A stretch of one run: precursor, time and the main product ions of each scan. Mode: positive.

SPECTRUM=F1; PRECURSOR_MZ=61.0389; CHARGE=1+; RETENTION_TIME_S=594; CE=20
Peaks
47.849/999 | 53.240/999
$$$$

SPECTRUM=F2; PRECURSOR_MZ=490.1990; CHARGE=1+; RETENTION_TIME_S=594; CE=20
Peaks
67.054/233 | 98.059/264 | 104.990/294 | 121.062/319
121.099/294 | 131.046/264 | 134.066/196 | 137.099/300
146.984/306 | 159.113/245 | 164.106/288 | 169.045/245
169.060/319 | 170.069/202 | 173.054/300 | 173.132/276
189.090/251 | 200.021/233 | 201.085/233 | 221.007/227
229.079/999 | 239.160/202 | 249.183/257 | 256.206/202
291.031/270 | 296.224/270 | 298.179/270 | 314.170/656
314.215/202 | 315.192/257 | 315.236/215 | 317.130/245
317.203/257 | 356.125/294 | 473.130/202 | 490.199/233
$$$$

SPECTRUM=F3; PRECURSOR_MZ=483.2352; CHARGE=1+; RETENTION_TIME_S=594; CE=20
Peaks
45.033/91 | 55.054/34 | 71.012/31 | 86.095/33
123.042/71 | 157.100/65 | 196.168/40 | 255.209/42
306.202/999 | 306.224/45 | 307.206/177 | 377.123/35
$$$$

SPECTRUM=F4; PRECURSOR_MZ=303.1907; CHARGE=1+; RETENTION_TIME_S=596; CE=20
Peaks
43.053/540 | 55.017/418 | 55.054/408 | 56.048/459
69.068/856 | 79.052/459 | 81.055/479 | 81.067/500
98.973/418 | 105.068/540 | 115.038/377 | 121.097/489
128.055/500 | 134.059/469 | 137.095/398 | 141.067/693
142.073/438 | 144.092/449 | 147.112/744 | 157.099/438
164.116/673 | 167.085/550 | 171.115/489 | 190.077/387
199.146/999 | 203.861/500 | 212.150/489 | 218.072/449
223.080/510 | 230.244/550 | 232.130/418 | 239.101/459
239.176/591 | 257.187/877 | 285.176/948 | 303.190/662
$$$$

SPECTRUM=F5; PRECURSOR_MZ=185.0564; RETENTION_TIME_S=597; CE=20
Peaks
44.049/999 | 56.963/76 | 91.531/76 | 93.371/76
104.729/76 | 117.720/76 | 127.053/319 | 128.059/269
140.083/76 | 140.795/76 | 142.079/470 | 152.058/76
155.061/512 | 159.232/353 | 159.510/76 | 172.562/76
175.057/76 | 180.210/76 | 185.059/495
$$$$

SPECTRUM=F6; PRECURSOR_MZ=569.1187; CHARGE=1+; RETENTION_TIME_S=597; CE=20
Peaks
81.032/72 | 106.881/56 | 133.060/70 | 135.042/295
137.095/80 | 155.105/105 | 180.079/70 | 199.019/201
201.126/63 | 203.071/52 | 206.089/52 | 208.128/50
233.078/102 | 234.080/59 | 249.112/59 | 252.038/66
267.266/54 | 270.193/43 | 277.213/93 | 281.232/60
295.223/57 | 297.216/66 | 333.202/46 | 338.169/43
358.208/52 | 358.220/50 | 393.089/999 | 394.091/76
395.104/376 | 396.107/90 | 399.275/65 | 411.106/60
445.104/53 | 481.256/49 | 487.080/42 | 569.118/198
$$$$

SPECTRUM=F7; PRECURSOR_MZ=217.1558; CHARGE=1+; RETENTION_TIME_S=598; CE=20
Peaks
43.017/999 | 44.049/417 | 55.054/645 | 85.065/468
140.061/341 | 147.116/367 | 187.074/835
$$$$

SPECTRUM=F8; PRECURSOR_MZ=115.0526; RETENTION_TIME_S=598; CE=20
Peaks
44.320/45 | 45.822/45 | 48.462/45 | 50.277/45
50.478/45 | 63.021/414 | 63.930/45 | 87.687/45
115.052/999
$$$$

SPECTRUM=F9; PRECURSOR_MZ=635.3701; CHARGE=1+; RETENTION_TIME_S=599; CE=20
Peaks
329.179/999 | 330.182/93 | 331.180/34
$$$$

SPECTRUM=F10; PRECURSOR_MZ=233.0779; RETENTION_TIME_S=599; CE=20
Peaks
41.039/655 | 43.018/373 | 51.021/416 | 55.017/478
55.054/550 | 55.932/225 | 57.070/225 | 59.050/120
68.995/191 | 79.052/182 | 114.969/72 | 115.051/784
119.068/196 | 120.521/96 | 127.051/234 | 127.714/239
128.060/163 | 129.068/191 | 132.054/120 | 136.083/244
138.999/196 | 143.083/220 | 154.074/172 | 155.046/249
155.056/301 | 157.064/598 | 173.057/999 | 174.095/158
176.115/225 | 185.055/105 | 187.071/215 | 191.107/225
197.052/258 | 202.077/148 | 215.111/249
$$$$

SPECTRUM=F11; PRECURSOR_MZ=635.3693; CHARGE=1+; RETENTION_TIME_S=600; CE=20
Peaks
329.179/999 | 330.181/162
$$$$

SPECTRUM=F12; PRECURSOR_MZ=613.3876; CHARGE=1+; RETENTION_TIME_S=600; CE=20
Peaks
108.086/44 | 120.080/46 | 122.095/100 | 126.090/43
164.104/61 | 180.099/359 | 181.104/95 | 182.115/793
183.118/102 | 247.177/112 | 248.182/75 | 302.196/33
305.180/67 | 307.198/999 | 308.200/184 | 309.202/77
438.169/34
$$$$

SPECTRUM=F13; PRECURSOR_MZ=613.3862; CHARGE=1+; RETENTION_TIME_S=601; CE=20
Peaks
55.054/41 | 122.095/279 | 126.089/42 | 143.046/33
164.104/85 | 166.083/31 | 180.100/203 | 181.105/46
182.115/735 | 183.117/59 | 206.037/33 | 247.177/236
280.107/42 | 289.186/152 | 305.186/35 | 306.188/60
307.197/999 | 308.201/149
$$$$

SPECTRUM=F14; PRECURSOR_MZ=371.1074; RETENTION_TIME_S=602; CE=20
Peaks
43.055/370 | 55.016/420 | 57.069/549 | 67.054/420
69.034/619 | 73.063/589 | 97.065/699 | 117.053/320
135.042/500 | 135.082/549 | 135.113/619 | 143.047/509
144.051/410 | 145.098/569 | 151.071/569 | 155.083/290
161.130/300 | 169.160/490 | 171.115/350 | 178.119/509
181.097/440 | 186.065/999 | 195.106/390 | 199.145/340
211.142/430 | 214.163/490 | 215.068/370 | 218.072/340
227.126/350 | 227.142/440 | 245.053/350 | 247.011/320
262.067/440 | 266.993/509 | 280.172/330 | 335.095/509
$$$$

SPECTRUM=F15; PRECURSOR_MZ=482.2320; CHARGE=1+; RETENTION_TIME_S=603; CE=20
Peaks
123.042/79 | 306.201/999 | 307.207/146
$$$$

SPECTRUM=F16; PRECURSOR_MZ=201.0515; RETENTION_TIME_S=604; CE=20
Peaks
43.016/396 | 43.054/462 | 50.013/358 | 55.016/999
55.053/462 | 56.021/650 | 56.057/368 | 115.050/773
$$$$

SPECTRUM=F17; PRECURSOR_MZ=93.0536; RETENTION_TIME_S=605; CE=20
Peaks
51.022/999 | 66.040/862 | 73.857/176 | 75.107/176
75.905/176 | 83.088/176 | 86.166/176 | 89.761/176
$$$$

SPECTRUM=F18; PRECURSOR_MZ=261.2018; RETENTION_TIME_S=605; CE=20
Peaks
53.037/911 | 67.063/350 | 81.069/753 | 88.075/946
102.044/911 | 116.061/999 | 121.102/771 | 131.077/911
143.083/788 | 159.117/666 | 199.143/788 | 202.998/946
$$$$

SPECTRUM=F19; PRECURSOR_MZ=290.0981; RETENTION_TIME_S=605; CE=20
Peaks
41.038/210 | 42.033/100 | 45.057/92 | 53.038/170
55.017/61 | 55.054/88 | 56.048/86 | 56.962/94
57.069/237 | 69.067/123 | 83.047/78 | 95.084/96
115.053/640 | 116.055/92 | 116.371/63 | 116.410/55
117.071/131 | 123.098/106 | 127.053/88 | 135.044/65
143.047/153 | 143.081/94 | 151.071/74 | 157.087/106
162.064/78 | 169.156/84 | 171.046/88 | 179.106/100
185.137/65 | 190.083/102 | 191.105/108 | 201.052/999
202.055/69 | 271.072/110 | 271.165/98 | 271.194/98
$$$$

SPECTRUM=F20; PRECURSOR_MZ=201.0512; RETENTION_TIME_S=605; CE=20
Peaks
41.042/597 | 44.049/827 | 55.017/999 | 55.053/368
68.996/413 | 84.958/620 | 115.054/413 | 143.057/368
156.090/517 | 157.098/333 | 159.041/310
$$$$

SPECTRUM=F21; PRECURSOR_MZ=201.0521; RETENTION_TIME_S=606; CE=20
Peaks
53.524/53 | 55.018/449 | 55.054/999 | 57.068/497
115.053/513 | 143.061/53 | 155.082/217 | 161.130/259
185.040/174
$$$$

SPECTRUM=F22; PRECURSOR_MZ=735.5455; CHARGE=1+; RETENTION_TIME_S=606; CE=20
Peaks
274.270/999 | 275.274/216
$$$$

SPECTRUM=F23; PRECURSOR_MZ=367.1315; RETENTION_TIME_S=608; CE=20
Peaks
44.050/599 | 45.057/932 | 47.348/166 | 57.070/749
61.039/782 | 61.548/166 | 69.068/666 | 76.038/366
85.029/916 | 121.098/316 | 133.086/583 | 145.098/649
147.040/400 | 149.092/782 | 157.099/666 | 160.078/666
171.041/599 | 176.150/999 | 177.126/666 | 190.085/366
199.016/533 | 221.076/666 | 225.110/749 | 234.146/749
268.148/366 | 297.178/450 | 299.108/649 | 367.128/266
$$$$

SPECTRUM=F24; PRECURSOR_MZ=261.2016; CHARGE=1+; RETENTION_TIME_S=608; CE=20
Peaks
43.021/197 | 43.065/753 | 46.996/671 | 55.020/671
55.054/737 | 61.041/999 | 79.051/606 | 80.017/147
99.915/147 | 103.950/147 | 105.068/442 | 105.079/934
117.980/147 | 121.977/147 | 139.901/147 | 141.959/737
143.076/147 | 144.886/147 | 159.113/688 | 165.110/147
166.010/491 | 176.965/147 | 179.877/147 | 187.108/721
195.229/147 | 197.988/491 | 219.134/688
$$$$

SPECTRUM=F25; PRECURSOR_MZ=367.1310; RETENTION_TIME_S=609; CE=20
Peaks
42.033/630 | 57.070/808 | 60.942/137 | 61.038/507
69.070/849 | 85.027/561 | 98.984/575 | 129.080/657
145.927/671 | 150.478/561 | 171.064/602 | 175.151/438
181.008/657 | 191.068/465 | 191.101/507 | 199.029/657
201.088/479 | 202.056/287 | 202.108/726 | 210.704/137
223.141/589 | 252.066/438 | 268.146/520 | 268.637/493
269.080/370 | 295.122/479 | 322.110/575 | 323.182/616
330.242/999 | 349.242/438 | 349.282/370
$$$$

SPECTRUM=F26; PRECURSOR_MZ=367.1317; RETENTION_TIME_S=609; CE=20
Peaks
41.040/720 | 45.035/662 | 60.080/348 | 61.054/662
85.028/662 | 98.961/476 | 111.114/465 | 114.061/709
123.150/407 | 124.075/244 | 130.062/778 | 135.078/360
143.914/151 | 150.430/290 | 169.098/523 | 191.105/604
199.016/418 | 217.028/244 | 222.069/348 | 265.975/372
268.149/999 | 273.255/534 | 293.131/441 | 325.100/279
338.112/302
$$$$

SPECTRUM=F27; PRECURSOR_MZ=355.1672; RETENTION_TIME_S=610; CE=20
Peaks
43.055/565 | 44.057/617 | 45.032/521 | 55.054/669
57.069/608 | 69.070/269 | 71.085/999 | 73.034/487
97.099/391 | 117.070/625 | 129.066/426 | 133.099/339
149.094/356 | 163.147/261 | 167.120/426 | 169.099/313
173.073/252 | 174.123/226 | 184.002/382 | 195.096/235
199.021/999 | 217.032/487 | 223.129/356 | 227.138/313
231.134/217 | 264.955/321 | 269.895/573 | 276.154/278
278.171/460 | 281.152/365 | 298.149/460 | 306.204/374
337.116/565 | 337.990/278 | 339.265/452 | 355.165/235
$$$$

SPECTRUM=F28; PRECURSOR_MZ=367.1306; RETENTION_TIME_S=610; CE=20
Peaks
41.038/632 | 43.019/428 | 44.015/581 | 57.069/479
58.066/601 | 60.080/418 | 61.039/489 | 81.070/520
85.028/489 | 107.084/662 | 108.085/560 | 133.100/601
140.064/530 | 147.112/367 | 154.965/367 | 173.097/418
181.004/408 | 184.068/367 | 187.154/449 | 191.100/999
193.125/387 | 197.096/438 | 199.018/989 | 213.161/418
223.142/428 | 229.086/387 | 241.191/428 | 251.123/418
262.060/398 | 266.955/520 | 268.153/489 | 269.018/398
282.189/438 | 307.222/500 | 349.138/367 | 367.129/459
$$$$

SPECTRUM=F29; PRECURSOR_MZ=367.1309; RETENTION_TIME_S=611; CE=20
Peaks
41.460/137 | 57.033/287 | 57.070/262 | 58.036/293
60.044/331 | 60.081/269 | 61.038/724 | 67.053/518
123.115/393 | 136.084/244 | 141.067/156 | 146.058/350
147.116/219 | 150.575/137 | 151.109/219 | 157.046/362
179.060/262 | 181.010/275 | 182.022/256 | 191.101/412
193.118/169 | 199.018/999 | 200.020/206 | 211.117/375
217.119/194 | 237.132/200 | 239.122/269 | 240.865/144
251.175/368 | 268.148/325 | 268.372/106 | 271.204/262
324.215/281 | 341.112/275 | 350.159/187 | 367.136/150
$$$$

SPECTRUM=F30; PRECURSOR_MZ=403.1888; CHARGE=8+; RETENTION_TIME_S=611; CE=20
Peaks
58.073/323 | 61.040/186 | 105.066/217 | 107.061/385
107.084/410 | 114.063/527 | 120.086/130 | 121.063/223
131.080/248 | 143.083/385 | 163.147/298 | 172.120/261
176.703/112 | 181.008/292 | 187.141/93 | 195.274/81
200.153/242 | 211.166/223 | 227.161/180 | 228.159/174
239.112/366 | 241.189/298 | 251.126/254 | 274.139/161
275.197/199 | 303.223/180 | 312.210/236 | 315.766/62
385.301/658 | 386.307/168 | 403.190/999 | 405.175/87
405.232/205 | 405.302/168 | 405.330/199 | 406.299/236
$$$$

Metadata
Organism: Homo sapiens
Instrument: Bruker TIMS tof MS
Preparation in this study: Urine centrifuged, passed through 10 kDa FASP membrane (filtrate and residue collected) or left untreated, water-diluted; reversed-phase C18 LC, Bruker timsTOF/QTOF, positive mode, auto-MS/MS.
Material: urine
Extract: untreated raw urine
This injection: sample source: Urine; chromatography: Reversed phase; Bruker Intensity Solo 1.8 C18-2 (2.1 × 100 mm 1.8 μm 90 Å); factor: Metabolite peak Area
Project: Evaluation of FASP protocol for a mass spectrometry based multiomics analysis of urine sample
